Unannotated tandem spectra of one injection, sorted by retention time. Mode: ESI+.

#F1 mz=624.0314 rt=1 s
{393.971, 2},
{415.971, 2},
{455.985, 3},
{475.993, 3},
{477.988, 6},
{540.004, 12},
{558.016, 5},
{622.028, 100},
{624.031, 3}

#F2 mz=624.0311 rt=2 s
{393.971, 3},
{413.976, 2},
{455.987, 2},
{475.994, 3},
{477.988, 4},
{540.005, 11},
{558.016, 4},
{622.028, 100},
{624.031, 3}

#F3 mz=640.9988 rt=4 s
{133.057, 10},
{228.910, 11},
{270.975, 12},
{274.930, 11},
{281.921, 12},
{289.019, 13},
{351.968, 13},
{357.184, 11},
{371.972, 13},
{384.865, 15},
{391.983, 14},
{393.970, 11},
{432.771, 11},
{433.326, 11},
{462.765, 10},
{498.205, 10},
{505.037, 11},
{514.749, 11},
{518.010, 12},
{524.899, 11},
{540.010, 15},
{562.012, 11},
{582.005, 36},
{596.986, 14},
{599.939, 11},
{602.016, 100},
{603.022, 16},
{622.018, 15}

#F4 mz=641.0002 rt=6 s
{186.957, 17},
{188.009, 18},
{249.972, 18},
{255.929, 17},
{309.946, 18},
{327.994, 22},
{338.127, 18},
{347.194, 17},
{373.157, 20},
{393.969, 19},
{437.991, 25},
{477.994, 27},
{480.131, 17},
{490.156, 17},
{495.986, 19},
{521.953, 17},
{523.296, 24},
{538.003, 17},
{558.779, 23},
{582.012, 17},
{582.597, 17},
{602.019, 100},
{603.028, 49},
{608.031, 20},
{619.078, 17},
{623.990, 22},
{630.975, 21},
{641.009, 18}

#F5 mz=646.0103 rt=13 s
{162.917, 10},
{199.021, 9},
{210.899, 10},
{231.900, 10},
{269.993, 12},
{324.848, 19},
{341.245, 16},
{349.080, 10},
{353.830, 12},
{355.798, 11},
{359.920, 10},
{362.170, 12},
{370.785, 10},
{376.756, 10},
{385.885, 9},
{407.221, 11},
{462.893, 10},
{509.511, 9},
{524.161, 10},
{526.784, 12},
{534.459, 11},
{537.998, 10},
{602.033, 19},
{622.039, 10},
{623.051, 9},
{641.982, 9},
{644.007, 100},
{644.121, 10}

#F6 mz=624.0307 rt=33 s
{393.970, 3},
{455.985, 2},
{475.991, 3},
{477.988, 4},
{540.004, 12},
{558.018, 5},
{622.029, 100},
{624.032, 2}

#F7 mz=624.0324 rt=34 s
{393.968, 3},
{413.976, 2},
{415.972, 2},
{455.986, 3},
{475.991, 3},
{477.989, 5},
{540.005, 12},
{558.013, 4},
{622.028, 100},
{624.033, 3}

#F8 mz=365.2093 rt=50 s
{120.080, 23},
{129.100, 40},
{130.084, 39},
{141.064, 36},
{141.101, 33},
{147.113, 51},
{152.056, 26},
{157.096, 100},
{167.080, 37},
{169.095, 38},
{173.127, 29},
{184.108, 20},
{185.089, 76},
{185.164, 40},
{198.884, 17},
{213.160, 28},
{226.118, 16},
{238.119, 31},
{245.116, 20},
{256.137, 18},
{262.139, 88},
{263.142, 21},
{280.156, 19},
{284.122, 50},
{286.147, 19},
{288.171, 16},
{333.175, 61},
{343.166, 22}

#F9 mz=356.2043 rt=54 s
{116.020, 12},
{118.040, 15},
{121.080, 12},
{123.041, 11},
{130.050, 15},
{131.978, 13},
{135.043, 22},
{136.053, 11},
{137.135, 12},
{145.026, 23},
{145.049, 14},
{146.028, 10},
{147.031, 13},
{156.098, 11},
{163.036, 100},
{177.019, 14},
{180.954, 11},
{189.225, 10},
{198.990, 13},
{209.110, 12},
{221.906, 10},
{225.965, 11},
{232.956, 12},
{252.860, 13},
{256.877, 10},
{315.235, 16},
{331.224, 10},
{337.027, 14}

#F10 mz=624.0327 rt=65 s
{393.969, 3},
{413.976, 2},
{415.971, 2},
{455.986, 3},
{475.993, 3},
{477.988, 5},
{540.005, 12},
{558.014, 5},
{622.028, 100},
{624.030, 2}

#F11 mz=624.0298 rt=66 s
{393.969, 3},
{455.987, 2},
{475.993, 3},
{477.988, 4},
{540.005, 11},
{558.014, 4},
{622.028, 100},
{624.032, 2}

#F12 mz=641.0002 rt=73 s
{137.060, 21},
{188.025, 19},
{228.022, 20},
{248.970, 21},
{268.980, 23},
{271.936, 24},
{276.980, 27},
{333.990, 25},
{393.996, 23},
{396.910, 22},
{440.018, 19},
{507.739, 23},
{514.479, 25},
{517.997, 20},
{520.010, 30},
{562.022, 23},
{576.718, 26},
{582.008, 44},
{583.027, 20},
{601.786, 21},
{602.023, 100},
{602.195, 20},
{603.027, 41},
{605.032, 38},
{620.010, 22},
{622.020, 52},
{625.060, 27},
{637.971, 25}

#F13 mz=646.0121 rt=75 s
{107.049, 7},
{152.071, 7},
{182.989, 8},
{285.928, 8},
{290.873, 9},
{321.713, 7},
{327.169, 8},
{340.889, 7},
{348.196, 7},
{350.375, 8},
{402.832, 8},
{422.176, 7},
{424.002, 9},
{424.932, 9},
{433.882, 9},
{461.781, 7},
{484.809, 7},
{493.175, 9},
{507.945, 9},
{540.005, 7},
{562.120, 9},
{562.762, 7},
{562.875, 8},
{602.020, 7},
{622.026, 12},
{641.553, 7},
{644.003, 100},
{646.010, 8}

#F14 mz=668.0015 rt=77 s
{185.946, 3},
{208.969, 3},
{269.947, 4},
{289.944, 4},
{292.923, 3},
{352.020, 4},
{375.942, 4},
{383.130, 4},
{394.957, 4},
{401.901, 4},
{403.755, 4},
{412.896, 4},
{416.975, 3},
{429.115, 4},
{464.106, 4},
{477.987, 4},
{491.845, 4},
{539.997, 13},
{558.007, 7},
{566.407, 4},
{583.510, 5},
{588.685, 3},
{597.064, 4},
{622.025, 100},
{623.029, 16},
{624.024, 8},
{625.747, 4},
{628.224, 4}

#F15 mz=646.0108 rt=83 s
{136.065, 7},
{166.945, 7},
{170.068, 10},
{255.058, 8},
{297.893, 7},
{322.252, 7},
{323.232, 7},
{327.122, 9},
{350.994, 7},
{359.222, 8},
{361.039, 7},
{385.928, 10},
{394.847, 8},
{426.365, 8},
{457.820, 8},
{465.844, 8},
{494.730, 7},
{518.019, 6},
{538.118, 10},
{542.008, 8},
{544.745, 8},
{551.071, 10},
{557.975, 8},
{578.804, 7},
{602.018, 8},
{604.019, 7},
{629.292, 7},
{644.010, 100}

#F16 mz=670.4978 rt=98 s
{147.113, 11},
{167.998, 10},
{250.026, 10},
{309.950, 10},
{336.954, 9},
{339.373, 9},
{367.115, 9},
{381.892, 10},
{393.002, 11},
{404.435, 10},
{407.482, 10},
{433.770, 10},
{438.241, 9},
{473.959, 9},
{477.992, 15},
{484.266, 12},
{501.871, 9},
{540.004, 13},
{545.131, 10},
{558.019, 14},
{574.827, 10},
{610.571, 9},
{611.860, 11},
{622.026, 100},
{623.019, 18},
{624.007, 9},
{624.044, 13},
{644.005, 11}

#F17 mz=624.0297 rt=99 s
{331.952, 2},
{393.969, 3},
{455.986, 2},
{475.994, 4},
{477.988, 6},
{540.006, 13},
{558.014, 5},
{622.028, 100},
{624.031, 3}

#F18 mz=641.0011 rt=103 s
{141.062, 12},
{167.025, 11},
{246.873, 12},
{293.043, 13},
{300.972, 11},
{312.837, 11},
{316.862, 12},
{324.063, 11},
{327.699, 13},
{336.932, 11},
{393.827, 11},
{435.276, 13},
{457.970, 11},
{460.746, 14},
{499.013, 11},
{501.047, 12},
{513.702, 14},
{518.005, 15},
{535.647, 13},
{535.932, 13},
{538.011, 12},
{541.049, 14},
{555.749, 12},
{570.327, 11},
{582.020, 29},
{602.022, 100},
{617.288, 13},
{641.008, 16}

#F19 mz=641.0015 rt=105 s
{286.137, 18},
{290.008, 15},
{321.927, 17},
{323.891, 17},
{392.836, 14},
{394.969, 16},
{440.398, 19},
{455.320, 13},
{456.489, 12},
{471.925, 12},
{475.889, 13},
{476.980, 16},
{489.941, 16},
{495.982, 14},
{499.841, 14},
{506.699, 16},
{518.007, 31},
{519.034, 13},
{524.025, 16},
{539.994, 38},
{541.001, 14},
{542.031, 15},
{562.014, 19},
{582.016, 28},
{602.025, 100},
{603.031, 31},
{605.286, 15},
{638.964, 14}

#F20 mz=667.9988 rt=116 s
{272.711, 4},
{272.977, 5},
{302.992, 4},
{390.218, 4},
{413.984, 5},
{417.966, 4},
{429.490, 4},
{455.987, 6},
{507.348, 4},
{508.546, 5},
{528.064, 4},
{528.783, 4},
{532.974, 4},
{540.005, 9},
{544.165, 4},
{546.721, 4},
{550.217, 4},
{550.805, 4},
{558.015, 4},
{560.936, 5},
{562.969, 4},
{581.282, 4},
{615.993, 5},
{618.778, 4},
{622.027, 100},
{623.026, 13},
{624.037, 11},
{662.251, 5}

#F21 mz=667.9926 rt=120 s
{127.016, 4},
{152.056, 5},
{226.076, 5},
{289.954, 4},
{349.006, 6},
{353.957, 5},
{365.055, 5},
{404.808, 4},
{428.164, 4},
{431.307, 5},
{435.895, 4},
{453.865, 4},
{455.986, 5},
{477.984, 7},
{491.899, 4},
{495.548, 3},
{512.301, 4},
{514.000, 4},
{540.001, 12},
{592.114, 4},
{597.994, 5},
{602.029, 5},
{622.024, 100},
{622.899, 4},
{623.030, 15},
{624.010, 4},
{637.386, 4},
{660.085, 4}

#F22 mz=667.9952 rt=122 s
{131.001, 5},
{136.063, 5},
{152.061, 4},
{269.941, 4},
{307.258, 4},
{383.941, 4},
{393.968, 4},
{433.787, 4},
{435.152, 4},
{455.996, 5},
{466.403, 5},
{477.983, 4},
{492.354, 5},
{500.843, 5},
{539.997, 14},
{543.432, 4},
{557.993, 9},
{563.466, 4},
{564.605, 4},
{571.511, 4},
{592.851, 4},
{602.009, 9},
{602.992, 5},
{622.023, 100},
{622.112, 10},
{623.031, 17},
{624.305, 5},
{639.825, 4}

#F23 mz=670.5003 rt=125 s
{214.918, 8},
{225.995, 8},
{247.077, 9},
{274.142, 7},
{298.963, 8},
{346.030, 8},
{355.156, 9},
{407.226, 8},
{413.175, 11},
{413.823, 8},
{413.956, 9},
{427.830, 8},
{455.991, 8},
{495.188, 7},
{497.188, 9},
{502.920, 8},
{512.715, 11},
{531.964, 11},
{532.818, 8},
{540.007, 15},
{541.383, 10},
{565.063, 9},
{584.088, 8},
{602.016, 13},
{622.027, 100},
{622.158, 9},
{623.031, 17},
{658.013, 10}

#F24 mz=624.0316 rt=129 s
{393.969, 3},
{413.974, 2},
{455.986, 3},
{475.990, 3},
{477.988, 5},
{540.005, 12},
{558.016, 4},
{622.028, 100},
{624.030, 2}

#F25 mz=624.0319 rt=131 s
{393.969, 3},
{455.984, 2},
{475.990, 3},
{477.988, 4},
{540.003, 12},
{558.014, 4},
{622.028, 100},
{624.030, 3}

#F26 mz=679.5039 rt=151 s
{63.082, 9},
{147.139, 10},
{216.127, 10},
{310.974, 9},
{398.204, 11},
{455.979, 9},
{469.783, 16},
{477.997, 10},
{479.936, 11},
{485.007, 11},
{495.352, 10},
{504.944, 11},
{510.820, 8},
{533.411, 9},
{537.699, 10},
{539.991, 17},
{541.846, 8},
{546.024, 12},
{558.046, 8},
{563.654, 9},
{589.198, 10},
{598.738, 9},
{613.545, 9},
{622.029, 100},
{635.649, 9},
{641.496, 11},
{650.801, 10},
{662.772, 8}

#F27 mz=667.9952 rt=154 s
{63.093, 5},
{129.100, 9},
{154.053, 5},
{157.094, 8},
{257.077, 6},
{266.125, 5},
{300.144, 5},
{315.136, 5},
{323.232, 5},
{351.964, 5},
{415.978, 5},
{475.529, 6},
{527.187, 5},
{539.956, 8},
{539.975, 5},
{539.987, 5},
{540.034, 9},
{541.003, 5},
{543.914, 5},
{553.429, 5},
{558.015, 7},
{563.602, 5},
{602.036, 8},
{622.025, 100},
{623.035, 14},
{624.025, 12},
{643.571, 5},
{651.080, 5}

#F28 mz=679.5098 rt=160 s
{189.088, 10},
{269.938, 9},
{288.090, 9},
{289.947, 8},
{355.211, 8},
{386.809, 9},
{393.973, 8},
{438.137, 8},
{455.996, 13},
{463.519, 10},
{476.002, 9},
{477.993, 18},
{480.263, 8},
{492.274, 7},
{518.146, 9},
{519.651, 10},
{520.791, 8},
{525.566, 8},
{539.999, 13},
{555.064, 8},
{622.029, 100},
{622.148, 7},
{622.625, 12},
{623.027, 9},
{648.903, 9},
{658.526, 7},
{659.256, 9},
{667.996, 10}

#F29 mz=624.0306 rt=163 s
{393.970, 3},
{413.975, 2},
{415.969, 2},
{475.991, 3},
{477.987, 6},
{540.004, 11},
{541.007, 2},
{558.015, 3},
{622.028, 100},
{624.032, 2}

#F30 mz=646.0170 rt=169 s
{126.053, 13},
{152.054, 10},
{219.081, 11},
{226.118, 11},
{249.982, 9},
{270.153, 11},
{284.128, 10},
{305.130, 10},
{305.840, 9},
{311.139, 9},
{389.726, 11},
{459.671, 9},
{488.212, 11},
{530.634, 18},
{538.303, 13},
{541.629, 11},
{542.532, 10},
{542.880, 10},
{545.536, 11},
{559.137, 12},
{565.925, 13},
{596.568, 11},
{602.017, 13},
{615.218, 10},
{622.040, 18},
{624.016, 10},
{638.713, 10},
{644.011, 100}

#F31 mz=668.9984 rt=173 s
{115.049, 6},
{154.986, 6},
{187.103, 7},
{214.087, 6},
{258.000, 6},
{258.144, 6},
{283.095, 7},
{360.246, 6},
{376.455, 6},
{386.746, 7},
{390.359, 6},
{393.972, 6},
{412.973, 7},
{424.966, 7},
{457.974, 10},
{460.495, 8},
{475.993, 7},
{477.980, 6},
{518.128, 6},
{540.004, 11},
{544.750, 6},
{578.790, 8},
{579.312, 7},
{582.214, 7},
{622.025, 100},
{623.028, 16},
{624.014, 8},
{627.656, 7}

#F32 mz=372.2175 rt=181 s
{100.970, 84},
{120.084, 50},
{129.099, 76},
{169.991, 56},
{186.971, 50},
{203.903, 51},
{218.881, 53},
{226.161, 62},
{238.985, 50},
{254.925, 65},
{258.956, 50},
{269.976, 53},
{278.058, 49},
{288.000, 50},
{288.987, 56},
{289.948, 54},
{318.998, 100},
{327.998, 50},
{329.956, 82},
{334.955, 67},
{355.946, 78}

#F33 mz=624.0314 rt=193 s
{393.969, 3},
{413.976, 2},
{455.987, 3},
{475.994, 2},
{477.987, 5},
{540.005, 10},
{558.016, 4},
{622.028, 100},
{624.031, 2}

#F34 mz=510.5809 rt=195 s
{102.053, 23},
{110.071, 75},
{129.100, 16},
{136.075, 100},
{137.078, 20},
{157.099, 16},
{157.133, 31},
{158.090, 31},
{173.087, 21},
{175.118, 75},
{181.107, 26},
{201.085, 46},
{209.104, 54},
{248.115, 33},
{252.106, 17},
{266.124, 52},
{267.123, 17},
{269.121, 18},
{287.130, 27},
{294.116, 18},
{304.158, 32},
{337.199, 30},
{365.192, 21},
{394.174, 36},
{408.236, 19},
{417.242, 46},
{471.249, 16},
{488.282, 63}

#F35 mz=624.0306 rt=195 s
{393.970, 2},
{415.974, 2},
{455.986, 3},
{475.992, 3},
{477.987, 4},
{540.005, 13},
{558.014, 5},
{622.028, 100},
{624.031, 3}

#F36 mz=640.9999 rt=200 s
{129.100, 15},
{186.068, 12},
{223.106, 12},
{314.197, 12},
{333.067, 11},
{334.744, 13},
{373.959, 17},
{424.671, 13},
{433.091, 12},
{451.092, 12},
{452.238, 12},
{455.980, 17},
{456.747, 11},
{477.992, 11},
{484.893, 12},
{515.247, 11},
{518.001, 11},
{518.196, 15},
{550.348, 12},
{555.135, 12},
{580.237, 11},
{582.015, 22},
{602.020, 100},
{603.028, 18},
{605.228, 12},
{616.527, 15},
{633.884, 13},
{638.643, 13}

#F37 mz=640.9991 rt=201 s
{84.080, 20},
{129.103, 23},
{141.109, 19},
{153.057, 19},
{179.090, 17},
{226.945, 18},
{230.104, 19},
{239.084, 18},
{252.101, 18},
{275.122, 19},
{337.002, 25},
{344.160, 17},
{356.155, 18},
{364.172, 18},
{388.659, 17},
{404.203, 19},
{456.489, 18},
{462.932, 19},
{466.979, 17},
{488.713, 21},
{490.135, 18},
{518.003, 20},
{519.688, 17},
{534.036, 19},
{536.154, 18},
{536.320, 20},
{549.620, 17},
{602.019, 100}

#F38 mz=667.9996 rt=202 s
{103.011, 9},
{109.870, 7},
{110.071, 9},
{129.101, 8},
{184.057, 7},
{228.140, 9},
{254.147, 7},
{330.056, 8},
{338.120, 8},
{392.707, 7},
{476.576, 8},
{478.014, 7},
{484.109, 7},
{519.928, 7},
{520.618, 7},
{529.873, 7},
{539.625, 7},
{540.011, 13},
{565.521, 8},
{572.163, 9},
{576.250, 10},
{587.296, 9},
{595.704, 7},
{622.025, 100},
{623.031, 23},
{624.035, 8},
{628.274, 7},
{661.287, 8}

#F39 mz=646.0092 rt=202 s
{110.070, 20},
{187.140, 12},
{195.116, 12},
{200.146, 14},
{230.149, 13},
{260.118, 14},
{265.133, 14},
{280.101, 13},
{301.141, 15},
{312.091, 14},
{318.083, 13},
{335.101, 15},
{345.135, 13},
{401.256, 14},
{408.134, 15},
{458.916, 15},
{463.729, 13},
{496.549, 14},
{501.266, 13},
{525.931, 13},
{532.129, 15},
{538.673, 14},
{543.748, 13},
{549.858, 13},
{573.478, 15},
{580.021, 13},
{609.324, 14},
{644.005, 100}

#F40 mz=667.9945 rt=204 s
{127.087, 13},
{155.077, 11},
{217.981, 8},
{269.127, 7},
{282.888, 8},
{316.147, 9},
{357.155, 7},
{392.013, 7},
{395.987, 8},
{411.167, 7},
{413.960, 7},
{422.123, 8},
{478.681, 8},
{494.688, 9},
{501.596, 8},
{519.910, 7},
{527.196, 7},
{528.563, 8},
{534.229, 9},
{540.010, 11},
{543.288, 8},
{562.134, 9},
{563.905, 8},
{570.265, 7},
{603.750, 7},
{622.023, 100},
{622.111, 8},
{623.018, 23}

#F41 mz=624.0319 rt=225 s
{331.953, 2},
{393.969, 3},
{455.986, 2},
{475.992, 3},
{477.988, 5},
{540.006, 12},
{558.015, 4},
{622.029, 100},
{624.035, 2}

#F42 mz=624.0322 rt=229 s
{393.970, 2},
{413.976, 2},
{455.985, 2},
{475.993, 2},
{477.989, 4},
{540.005, 11},
{558.016, 4},
{622.028, 100},
{624.031, 2}

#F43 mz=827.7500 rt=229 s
{129.102, 100},
{130.103, 11},
{139.085, 9},
{183.149, 10},
{184.105, 14},
{185.094, 9},
{187.071, 9},
{198.124, 9},
{200.106, 9},
{202.116, 10},
{213.085, 11},
{217.079, 15},
{226.118, 33},
{240.133, 30},
{241.135, 9},
{244.128, 28},
{245.127, 11},
{258.111, 16},
{313.186, 15},
{337.151, 15},
{344.129, 17},
{373.168, 9},
{391.203, 10},
{442.227, 9},
{479.218, 9},
{544.199, 14},
{717.348, 9},
{787.318, 9}

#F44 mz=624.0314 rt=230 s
{393.970, 3},
{475.993, 3},
{477.989, 5},
{540.004, 11},
{558.018, 4},
{622.029, 100},
{624.033, 2}

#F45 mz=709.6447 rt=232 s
{106.050, 22},
{129.102, 100},
{130.104, 20},
{183.147, 15},
{185.090, 12},
{187.067, 10},
{195.112, 12},
{198.122, 11},
{201.087, 11},
{212.104, 11},
{213.087, 24},
{216.134, 17},
{217.083, 16},
{222.124, 11},
{226.117, 42},
{231.095, 10},
{240.132, 27},
{244.126, 17},
{313.183, 12},
{344.128, 11},
{355.157, 13},
{368.183, 15},
{415.162, 9},
{442.227, 14},
{585.251, 13},
{628.358, 10},
{642.331, 10},
{656.149, 10}

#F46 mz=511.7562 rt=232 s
{110.071, 23},
{129.104, 24},
{132.082, 30},
{136.073, 61},
{155.078, 17},
{159.090, 100},
{160.094, 29},
{170.061, 23},
{173.091, 36},
{175.119, 41},
{201.091, 23},
{213.089, 18},
{215.141, 27},
{221.092, 22},
{226.114, 18},
{230.120, 22},
{239.140, 18},
{262.136, 21},
{266.141, 21},
{304.164, 30},
{305.163, 17},
{390.206, 19},
{417.238, 26},
{418.246, 26},
{488.281, 58},
{489.290, 18},
{493.245, 18},
{497.241, 23}

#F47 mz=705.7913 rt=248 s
{104.051, 24},
{114.052, 24},
{120.080, 33},
{129.102, 100},
{159.075, 36},
{167.117, 32},
{170.102, 23},
{171.107, 24},
{185.088, 49},
{199.105, 21},
{207.117, 42},
{208.103, 27},
{213.088, 25},
{213.120, 26},
{215.133, 22},
{217.081, 33},
{244.132, 30},
{321.692, 25},
{401.138, 20},
{425.167, 22},
{449.200, 22},
{491.224, 22},
{500.256, 22},
{553.265, 23},
{569.256, 80},
{635.328, 22},
{644.009, 49},
{671.372, 22}

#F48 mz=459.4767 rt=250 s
{110.070, 100},
{113.069, 13},
{120.080, 36},
{129.101, 24},
{130.086, 16},
{136.075, 81},
{137.078, 15},
{147.113, 17},
{162.100, 22},
{166.061, 32},
{174.091, 18},
{192.101, 18},
{195.089, 13},
{197.102, 12},
{200.140, 12},
{207.124, 26},
{215.139, 12},
{235.119, 43},
{237.122, 39},
{246.181, 26},
{257.137, 19},
{258.141, 17},
{263.107, 12},
{283.144, 20},
{285.132, 20},
{286.129, 11},
{400.161, 17},
{401.165, 14}

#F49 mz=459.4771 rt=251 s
{101.069, 12},
{110.070, 100},
{120.081, 44},
{129.100, 17},
{130.086, 20},
{136.075, 78},
{147.112, 24},
{162.101, 13},
{166.060, 18},
{176.110, 12},
{192.100, 11},
{193.099, 13},
{195.086, 16},
{207.123, 12},
{219.107, 11},
{225.097, 14},
{235.117, 46},
{236.123, 14},
{237.122, 43},
{238.124, 11},
{246.180, 18},
{257.140, 24},
{264.107, 12},
{283.139, 12},
{285.132, 15},
{355.175, 12},
{369.172, 14},
{400.162, 12}

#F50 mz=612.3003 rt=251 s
{110.070, 33},
{136.075, 21},
{147.111, 13},
{155.077, 13},
{166.059, 26},
{185.093, 13},
{195.082, 13},
{201.117, 22},
{207.120, 14},
{212.114, 20},
{219.118, 17},
{235.120, 32},
{237.122, 100},
{238.124, 23},
{257.142, 16},
{265.115, 34},
{344.149, 13},
{363.687, 18},
{400.167, 12},
{404.199, 16},
{433.211, 12},
{442.876, 17},
{463.748, 12},
{516.245, 15},
{533.763, 13},
{541.251, 12},
{541.742, 14},
{589.338, 15}

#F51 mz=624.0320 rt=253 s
{393.970, 3},
{455.988, 3},
{475.993, 3},
{477.988, 4},
{540.005, 13},
{541.008, 2},
{558.015, 4},
{622.028, 100},
{624.031, 3}

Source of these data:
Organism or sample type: Homo sapiens
Acquired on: maXis
Preparation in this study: 2013 protocol into aqueous and organic fractions; UPLC-QTOF MS on a maXis instrument.
Study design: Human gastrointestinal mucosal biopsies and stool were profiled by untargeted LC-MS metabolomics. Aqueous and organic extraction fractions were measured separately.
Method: aqueous extract, maXis
Material: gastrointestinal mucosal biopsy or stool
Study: Human dataset
Keywords: Human, Gastrointestinal tract
Accession: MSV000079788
